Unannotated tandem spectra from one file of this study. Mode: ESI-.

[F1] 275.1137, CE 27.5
(275.1144 207)  (233.1028 575)  (215.0919 574)
(197.0805 58)  (173.0810 444)  (172.1050 43)
(171.1019 890)  (155.0710 66)  (153.0912 96)
(127.0755 55)  (125.0963 237)  (111.0806 104)
(109.0645 63)  (59.0125 1000)

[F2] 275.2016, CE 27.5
(275.2015 1000)  (231.2113 79)  (211.1463 13)
(196.8371 11)  (113.9399 10)  (71.0124 14)
(59.0125 55)

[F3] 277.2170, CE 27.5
(277.2170 1000)  (233.2276 7)  (205.1592 13)
(83.0490 5)  (71.0126 7)  (59.0125 54)

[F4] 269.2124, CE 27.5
(269.2124 1000)  (252.2048 11)  (251.2017 140)
(171.1022 8)  (156.1102 8)  (155.1069 151)
(113.0959 15)  (71.0921 9)  (59.0124 11)

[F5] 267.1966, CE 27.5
(267.1966 1000)  (252.0425 26)  (249.1860 335)
(223.2052 19)  (195.1383 186)  (171.1020 175)
(161.0445 75)  (119.0339 25)  (113.0232 63)
(105.0546 22)  (101.0232 173)  (99.0073 23)
(95.0129 21)  (89.0232 69)  (88.1177 16)
(87.0077 18)  (85.0282 85)  (83.0125 18)
(73.0282 49)  (71.0126 179)  (61.9870 35)
(59.0125 218)

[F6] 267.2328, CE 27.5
(267.2327 1000)  (70.1270 15)  (70.1233 10)

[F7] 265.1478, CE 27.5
(265.1477 786)  (96.9589 1000)

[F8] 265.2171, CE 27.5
(265.2171 1000)  (247.2045 8)  (96.9588 195)
(59.0124 8)

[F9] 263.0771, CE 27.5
(113.0234 58)  (101.0232 60)  (85.0282 113)
(71.0126 66)  (70.0989 64)  (70.0950 76)
(59.0125 1000)

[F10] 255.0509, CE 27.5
(255.0508 935)  (193.0499 273)  (179.0342 306)
(166.0580 52)  (165.0549 1000)  (149.0598 106)
(147.0446 50)  (133.0285 58)  (107.0490 118)
(93.0332 81)  (72.9918 442)  (58.0047 47)

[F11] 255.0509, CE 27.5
(255.0508 812)  (193.0497 185)  (179.0343 310)
(166.0581 42)  (165.0549 1000)  (149.0600 110)
(135.0436 53)  (133.0288 86)  (121.0288 49)
(107.0491 186)  (99.0076 42)  (93.0334 132)
(72.9918 567)  (58.0047 63)

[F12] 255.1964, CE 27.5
(255.1963 1000)  (253.1800 13)  (238.1893 14)
(237.1856 167)  (169.1227 89)  (99.0804 9)
(85.0646 7)  (59.0125 10)

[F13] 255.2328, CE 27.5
(255.2327 1000)  (161.1690 5)

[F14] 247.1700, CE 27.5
(247.1701 1000)  (231.1386 5)  (205.1593 7)
(184.0011 33)  (176.9928 7)  (173.0805 5)
(103.0385 5)  (79.9560 7)  (72.9919 5)
(71.0125 16)  (70.0392 12)

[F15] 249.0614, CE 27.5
(249.0613 1000)  (231.0507 53)  (129.0184 36)
(117.0181 59)  (113.0233 287)  (111.0077 37)
(99.0076 145)  (95.0126 74)  (93.0333 26)
(89.0231 89)  (87.0076 99)  (85.0283 245)
(83.0127 42)  (75.0075 294)  (73.0282 66)
(72.9918 91)  (71.0126 473)  (69.0333 73)
(68.9969 115)  (59.0125 295)  (57.0332 40)
(55.0176 28)

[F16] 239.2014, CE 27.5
(239.2012 1000)  (179.0551 8)  (70.4041 11)
(59.0124 9)

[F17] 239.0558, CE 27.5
(239.0556 1000)  (221.0454 43)  (195.0655 78)
(180.0376 47)  (179.0342 765)  (178.0583 33)
(177.0549 504)  (163.0390 60)  (150.0631 32)
(149.0599 569)  (135.0439 31)  (133.0648 161)
(121.0285 57)  (107.0491 233)  (106.0409 38)
(87.0076 66)  (72.9916 78)

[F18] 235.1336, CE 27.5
(235.1336 910)  (218.1267 60)  (217.1229 526)
(201.0914 109)  (164.1152 80)  (163.1120 1000)
(147.0808 52)  (137.0963 190)  (85.0282 65)
(57.0332 54)

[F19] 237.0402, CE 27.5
(137.0963 40)  (122.0321 46)  (121.0284 1000)
(115.0025 72)  (101.0233 65)  (71.0125 235)
(59.0125 91)

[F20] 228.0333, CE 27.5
(228.0331 1000)  (164.0716 27)  (162.0547 38)
(120.0449 53)  (106.9796 158)  (85.8656 26)
(80.9640 321)  (79.9561 481)  (55.9549 21)

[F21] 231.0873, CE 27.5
(231.0870 61)  (190.0797 57)  (189.0763 789)
(171.0654 137)  (143.0707 113)  (128.0788 64)
(127.0755 1000)  (109.0648 74)  (59.0126 204)

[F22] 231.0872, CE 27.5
(231.0849 45)  (190.0793 48)  (189.0762 675)
(171.0652 128)  (143.0705 193)  (128.0788 47)
(127.0754 1000)  (109.0648 76)  (97.0647 45)
(59.0125 256)

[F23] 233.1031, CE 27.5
(233.1031 960)  (218.0733 123)  (217.0716 1000)
(173.0447 41)  (161.0629 52)  (150.0081 45)
(149.0087 684)  (134.9930 70)  (93.0334 45)
(74.9895 70)  (59.0125 223)

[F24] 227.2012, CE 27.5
(227.2012 1000)

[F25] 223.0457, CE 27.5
(223.0455 55)  (191.0191 156)  (147.0291 40)
(129.0185 41)  (111.0077 45)  (85.0283 1000)
(83.0127 96)  (75.0075 81)  (72.9919 80)
(71.0126 179)  (59.0125 122)  (57.0333 96)

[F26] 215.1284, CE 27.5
(215.1283 1000)  (198.1213 34)  (197.1177 308)
(186.8966 19)  (154.1310 31)  (153.1276 444)
(144.0081 41)  (137.0231 18)  (122.8932 40)
(93.0333 27)  (61.9871 20)  (59.0125 27)

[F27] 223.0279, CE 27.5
(223.0278 1000)  (208.0368 9)  (207.9965 8)
(206.9964 54)  (193.0135 7)  (150.9878 8)
(150.0079 8)  (149.0086 124)  (93.0001 90)
(75.9610 8)  (74.9894 171)  (73.0283 8)
(61.9870 25)  (59.9660 9)  (59.0125 9)

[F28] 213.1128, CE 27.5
(213.1127 183)  (170.1263 73)  (169.1227 1000)
(151.1121 133)

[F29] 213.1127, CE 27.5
(213.1120 134)  (170.1259 76)  (169.1226 1000)
(151.1118 123)

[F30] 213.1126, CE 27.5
(213.1126 161)  (170.1260 85)  (169.1225 1000)
(151.1119 121)

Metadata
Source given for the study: Opuntia dillenii
Instrument: Q Exactive
Title: Reference metabolome of Opuntia dillenii, several tissues, redundant spectra removed
